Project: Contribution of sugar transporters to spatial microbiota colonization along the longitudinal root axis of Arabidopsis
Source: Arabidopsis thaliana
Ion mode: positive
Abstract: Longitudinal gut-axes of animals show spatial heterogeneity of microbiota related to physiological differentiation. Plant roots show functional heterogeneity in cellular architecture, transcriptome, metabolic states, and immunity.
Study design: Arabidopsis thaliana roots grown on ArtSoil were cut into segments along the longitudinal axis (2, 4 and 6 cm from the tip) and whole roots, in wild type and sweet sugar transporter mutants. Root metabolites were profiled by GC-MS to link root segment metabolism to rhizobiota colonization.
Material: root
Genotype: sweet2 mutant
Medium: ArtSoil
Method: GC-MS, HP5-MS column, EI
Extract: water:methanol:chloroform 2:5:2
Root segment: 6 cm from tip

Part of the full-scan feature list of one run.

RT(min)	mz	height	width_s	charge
6.02	115.0	4.9e3	2	-
6.02	173.0	1.4e3	1	-
6.11	174.0	8.7e3	1	1
6.11	89.0	2.3e3	2	-
6.11	296.0	1.3e3	2	-
6.11	228.0	7.2e3	1	1
6.12	128.1	6.2e3	2	-
6.12	97.1	5.6e3	2	-
6.12	95.0	2.5e3	2	-
6.12	111.0	1.6e3	2	-
6.13	81.0	1.9e3	2	-
6.14	98.1	5.6e3	2	-
6.15	68.0	1.4e3	3	-
6.15	113.1	1.2e4	2	1
6.15	99.1	6.7e3	2	-
6.15	83.1	3.2e3	3	-
6.15	170.1	2.2e3	1	-
6.15	155.0	1.4e3	1	-
6.16	166.0	4.4e3	1	1
6.16	146.1	2.9e3	2	-
6.17	112.1	7.2e3	2	-
6.18	96.0	4.6e3	2	-
6.18	140.8	2.5e3	1	-
6.18	247.0	1.2e4	1	-
6.18	263.0	9.0e3	1	-
6.18	177.0	8.8e3	1	1
6.18	265.0	8.7e3	1	1
6.18	140.1	5.8e3	2	-
6.18	205.0	5.4e3	1	-
6.18	119.0	4.7e3	2	-
6.18	248.0	4.4e3	1	-
6.18	203.0	4.3e3	1	1
6.18	124.0	3.8e3	1	-
6.18	175.0	3.6e3	1	-
6.18	190.0	3.6e3	1	-
6.18	87.0	3.6e3	2	-
6.18	162.9	3.4e3	1	1
6.18	264.0	3.0e3	1	-
6.18	176.0	2.2e3	1	-
6.18	164.9	2.1e3	1	-
